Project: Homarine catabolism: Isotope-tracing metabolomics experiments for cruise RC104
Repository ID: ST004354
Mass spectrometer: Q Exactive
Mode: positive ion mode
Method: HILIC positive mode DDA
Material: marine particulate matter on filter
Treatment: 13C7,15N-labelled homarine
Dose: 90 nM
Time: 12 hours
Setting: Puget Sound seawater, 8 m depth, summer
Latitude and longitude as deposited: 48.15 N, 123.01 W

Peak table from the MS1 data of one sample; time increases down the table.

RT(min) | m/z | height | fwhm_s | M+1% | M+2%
12.41 | 170.0424 | 2.1e4 | 13 | - | -
12.41 | 228.0310 | 1.9e4 | 23 | - | -
12.41 | 258.0967 | 1.2e4 | 23 | - | -
12.41 | 229.0669 | 1.2e4 | 23 | - | -
12.41 | 322.0997 | 1.1e4 | 13 | - | -
12.41 | 361.0561 | 9.9e3 | 17 | - | -
12.41 | 207.9984 | 9.2e3 | 18 | - | -
12.41 | 257.0997 | 8.8e3 | 20 | - | -
12.41 | 217.0702 | 8.0e3 | 14 | - | -
12.41 | 350.9961 | 8.0e3 | 11 | - | -
12.41 | 232.0443 | 7.4e3 | 10 | - | -
12.41 | 344.0816 | 7.1e3 | 7 | - | -
12.41 | 310.1760 | 7.0e3 | 7 | - | -
12.43 | 261.1081 | 6.7e4 | 17 | 14 | -
12.43 | 355.0424 | 3.0e4 | 13 | - | -
12.43 | 381.0793 | 2.3e4 | 23 | - | -
12.43 | 250.0509 | 2.0e4 | 18 | - | -
12.43 | 543.1324 | 1.9e4 | 13 | - | -
12.43 | 255.0297 | 1.5e4 | 21 | - | -
12.43 | 324.0180 | 1.5e4 | 26 | - | -
12.43 | 242.0787 | 1.3e4 | 16 | - | -
12.43 | 338.0770 | 1.2e4 | 14 | - | -
12.43 | 291.0287 | 1.0e4 | 21 | - | -
12.43 | 360.0591 | 9.5e3 | 14 | - | -
12.43 | 270.1482 | 9.1e3 | 71 | - | -
12.43 | 235.0359 | 9.0e3 | 18 | - | -
12.43 | 213.0540 | 8.9e3 | 18 | - | -
12.43 | 211.1078 | 8.1e3 | 75 | - | -
12.43 | 155.0815 | 7.6e3 | 8 | - | -
12.43 | 186.0165 | 7.5e3 | 17 | - | -
12.43 | 158.1540 | 6.8e3 | 10 | - | -
12.45 | 285.1444 | 1.8e4 | 20 | - | -
12.45 | 85.0290 | 1.3e4 | 27 | - | -
12.45 | 106.0529 | 1.3e4 | 36 | - | -
12.45 | 340.9819 | 9.3e3 | 24 | - | -
12.45 | 198.0526 | 9.3e3 | 15 | - | -
12.45 | 388.9815 | 8.4e3 | 24 | - | -
12.45 | 177.0903 | 6.9e3 | 6 | - | -
12.45 | 201.2075 | 6.8e3 | 33 | - | -
12.48 | 254.0328 | 1.1e4 | 23 | - | -
12.48 | 274.0742 | 1.0e4 | 18 | - | -
12.48 | 99.5316 | 9.7e3 | 62 | - | -
12.48 | 322.1543 | 9.4e3 | 14 | - | -
12.48 | 234.0393 | 7.6e3 | 17 | - | -
12.48 | 264.9898 | 7.3e3 | 16 | - | -
12.50 | 689.2116 | 2.7e4 | 24 | - | -
12.50 | 254.0805 | 8.8e3 | 21 | - | -
12.50 | 81.5212 | 8.1e3 | 72 | - | -
12.50 | 366.9738 | 7.8e3 | 23 | - | -
12.52 | 181.0308 | 3.5e4 | 13 | - | -
12.52 | 341.0513 | 2.4e4 | 20 | - | -
12.52 | 228.0372 | 1.8e4 | 32 | - | -
12.52 | 262.0507 | 1.3e4 | 19 | - | -
12.52 | 98.0605 | 1.1e4 | 27 | - | -
12.52 | 550.2341 | 1.1e4 | 36 | - | -
12.52 | 238.0551 | 1.0e4 | 24 | - | -
12.52 | 294.1481 | 1.0e4 | 13 | - | -
12.52 | 219.0976 | 9.2e3 | 30 | - | -
12.52 | 215.1457 | 8.6e3 | 16 | - | -
12.55 | 206.0554 | 4.5e4 | 27 | - | -
12.55 | 239.0521 | 1.0e4 | 24 | - | -
12.55 | 276.1666 | 9.4e3 | 39 | - | -
12.55 | 99.0921 | 8.8e3 | 10 | - | -
12.55 | 250.0192 | 7.7e3 | 23 | - | -
12.57 | 86.0970 | 2.6e4 | 67 | - | -
12.57 | 198.0850 | 2.1e4 | 14 | - | -
12.57 | 103.0523 | 1.4e4 | 13 | - | -
12.57 | 125.0000 | 1.2e4 | 29 | - | -
12.57 | 134.0965 | 6.8e3 | 74 | - | -
12.59 | 307.0063 | 2.9e4 | 27 | - | -
12.59 | 144.0656 | 2.7e4 | 20 | - | -
12.59 | 398.0429 | 2.3e4 | 17 | - | -
12.59 | 113.0713 | 1.7e4 | 16 | - | -
12.59 | 382.0652 | 1.5e4 | 17 | - | -
12.59 | 218.1499 | 1.3e4 | 19 | - | -
12.59 | 363.0332 | 1.3e4 | 16 | - | -
12.59 | 259.0304 | 1.1e4 | 16 | - | -
12.59 | 504.0695 | 8.5e3 | 9 | - | -
12.59 | 219.0475 | 6.8e3 | 22 | - | -
12.59 | 331.9516 | 6.8e3 | 24 | - | -
12.62 | 246.1561 | 4.5e4 | 23 | - | -
12.62 | 265.0798 | 1.9e4 | 29 | - | -
12.62 | 220.0816 | 1.4e4 | 26 | - | -
12.62 | 366.1088 | 1.3e4 | 24 | - | -
12.62 | 282.9913 | 7.0e3 | 26 | - | -
12.64 | 399.1445 | 1.8e4 | 16 | - | -
12.64 | 166.0711 | 1.2e4 | 195 | - | -
12.64 | 120.1022 | 1.0e4 | 29 | - | -
12.64 | 133.0636 | 7.7e3 | 78 | - | -
12.64 | 363.0205 | 6.9e3 | 14 | - | -
12.67 | 378.9981 | 9.7e3 | 19 | - | -
12.67 | 705.1760 | 8.5e3 | 22 | - | -
12.67 | 115.9644 | 8.1e3 | 80 | - | -
12.72 | 238.0673 | 1.1e4 | 22 | - | -
12.72 | 287.0616 | 7.5e3 | 16 | - | -
12.74 | 388.1813 | 2.7e4 | 39 | - | -
12.74 | 254.0448 | 1.8e4 | 26 | - | -
12.74 | 178.0087 | 1.5e4 | 23 | - | -
12.74 | 221.0233 | 1.2e4 | 19 | - | -
12.74 | 303.0393 | 8.3e3 | 12 | - | -
12.74 | 154.0050 | 7.3e3 | 109 | - | -
12.76 | 281.0574 | 2.2e4 | 27 | - | -
12.76 | 219.0227 | 1.4e4 | 23 | - | -
12.76 | 197.0410 | 1.1e4 | 46 | - | -
12.76 | 139.0553 | 9.4e3 | 23 | - | -
12.76 | 204.0868 | 6.8e3 | 25 | - | -
12.76 | 112.0873 | 6.7e3 | 33 | - | -
12.79 | 684.2560 | 5.8e4 | 33 | 31 | -
12.81 | 181.0309 | 5.8e4 | 18 | - | -
12.81 | 321.0373 | 9.7e3 | 25 | - | -
12.81 | 217.9886 | 9.4e3 | 23 | - | -
12.81 | 251.9944 | 8.4e3 | 33 | - | -
12.81 | 262.0128 | 7.4e3 | 25 | - | -
12.81 | 233.9662 | 7.1e3 | 17 | - | -
12.84 | 98.9846 | 5.3e4 | 36 | - | -
12.84 | 173.0211 | 3.7e4 | 33 | - | -
12.84 | 235.0002 | 2.2e4 | 22 | - | -
12.84 | 201.0346 | 1.6e4 | 25 | - | -
12.84 | 140.0107 | 1.3e4 | 38 | - | -
12.84 | 195.0030 | 1.3e4 | 27 | - | -
12.84 | 135.0419 | 1.0e4 | 23 | - | -
12.84 | 321.0493 | 8.9e3 | 19 | - | -
12.84 | 138.0583 | 8.1e3 | 23 | - | -
12.84 | 101.0795 | 7.6e3 | 59 | - | -
12.84 | 77.0393 | 7.2e3 | 9 | - | -
12.84 | 96.0449 | 6.9e3 | 53 | - | -
12.86 | 292.9907 | 9.6e3 | 24 | - | -
12.86 | 294.0247 | 8.0e3 | 20 | - | -
12.86 | 82.0532 | 7.1e3 | 32 | - | -
12.89 | 184.1809 | 7.8e3 | 153 | - | -
12.89 | 153.0507 | 6.7e3 | 22 | - | -
12.91 | 84.0119 | 9.5e3 | 157 | - | -
12.93 | 123.0490 | 8.6e3 | 19 | - | -
12.93 | 97.0289 | 8.6e3 | 16 | - | -
12.93 | 99.0921 | 6.7e3 | 34 | - | -
12.96 | 439.1423 | 5.8e4 | 16 | 18 | -
12.96 | 213.0184 | 1.5e4 | 23 | - | -
12.96 | 255.1074 | 8.0e3 | 13 | - | -
12.96 | 239.0339 | 7.2e3 | 18 | - | -
12.96 | 260.0530 | 7.1e3 | 23 | - | -
12.98 | 462.2182 | 5.5e4 | 16 | 23 | -
12.98 | 325.0432 | 1.5e4 | 25 | - | -
12.98 | 455.1073 | 1.4e4 | 17 | - | -
12.98 | 439.1294 | 7.4e3 | 14 | - | -
12.98 | 128.0708 | 6.8e3 | 41 | - | -
13.00 | 846.3088 | 3.6e4 | 29 | 38 | -
13.00 | 417.1602 | 1.4e4 | 14 | - | -
13.00 | 608.0885 | 9.3e3 | 19 | - | -
13.00 | 211.1078 | 7.7e3 | 110 | - | -
13.00 | 273.9763 | 7.4e3 | 27 | - | -
13.00 | 851.2639 | 7.1e3 | 21 | - | -
13.03 | 142.1227 | 7.3e3 | 54 | - | -
13.05 | 123.0555 | 1.0e4 | 49 | - | -
13.10 | 170.0118 | 3.1e4 | 23 | - | -
13.10 | 280.1509 | 1.3e4 | 14 | - | -
13.10 | 124.0065 | 1.0e4 | 18 | - | -
13.10 | 215.1457 | 8.9e3 | 36 | - | -
13.10 | 226.1802 | 7.1e3 | 86 | - | -
13.12 | 118.0352 | 1.2e4 | 52 | - | -
13.12 | 142.0039 | 6.8e3 | 34 | - | -
13.15 | 389.9057 | 9.0e3 | 21 | - | -
13.15 | 198.0118 | 7.4e3 | 17 | - | -
13.15 | 194.9404 | 6.8e3 | 27 | - | -
13.17 | 277.1395 | 3.0e4 | 18 | - | -
13.17 | 214.1073 | 1.3e4 | 8 | - | -
13.17 | 267.0288 | 7.6e3 | 8 | - | -
13.17 | 164.9814 | 7.5e3 | 64 | - | -
13.17 | 75.0941 | 7.2e3 | 30 | - | -
13.17 | 143.0302 | 7.0e3 | 8 | - | -
13.19 | 232.0929 | 1.5e4 | 27 | - | -
13.19 | 233.9805 | 1.1e4 | 103 | - | -
13.19 | 314.9978 | 8.0e3 | 38 | - | -
13.19 | 249.9580 | 7.2e3 | 102 | - | -
13.21 | 98.9951 | 3.3e4 | 198 | - | -
13.24 | 440.1165 | 1.5e4 | 19 | - | -
13.24 | 188.9234 | 1.2e4 | 106 | - | -
13.24 | 112.0874 | 7.6e3 | 41 | - | -
13.29 | 347.1674 | 4.4e4 | 20 | - | -
13.29 | 338.0903 | 1.4e4 | 20 | - | -
13.29 | 261.0371 | 7.5e3 | 23 | - | -
13.31 | 273.9397 | 1.1e4 | 106 | - | -
13.31 | 325.1469 | 7.4e3 | 18 | - | -
13.33 | 325.1595 | 1.6e4 | 17 | - | -
13.36 | 319.1612 | 2.8e4 | 18 | 17 | -
13.36 | 341.1245 | 2.0e4 | 17 | - | -
13.36 | 297.1534 | 1.8e4 | 18 | - | -
13.36 | 297.1408 | 9.7e3 | 17 | - | -
13.38 | 313.1183 | 1.5e4 | 16 | - | -
13.38 | 99.9878 | 1.0e4 | 178 | - | -
13.38 | 436.3421 | 8.0e3 | 197 | - | -
13.38 | 117.1389 | 7.3e3 | 102 | - | -
13.40 | 335.0737 | 2.7e4 | 20 | - | -
13.40 | 198.0093 | 2.5e4 | 80 | - | -
13.40 | 161.9989 | 1.2e4 | 103 | - | -
13.40 | 329.1931 | 1.0e4 | 16 | - | -
13.40 | 304.1748 | 8.4e3 | 14 | - | -
13.40 | 89.0603 | 7.9e3 | 33 | - | -
13.43 | 308.1162 | 1.5e4 | 16 | - | -
13.43 | 184.0374 | 9.4e3 | 194 | - | -
13.46 | 232.1404 | 1.1e4 | 13 | - | -
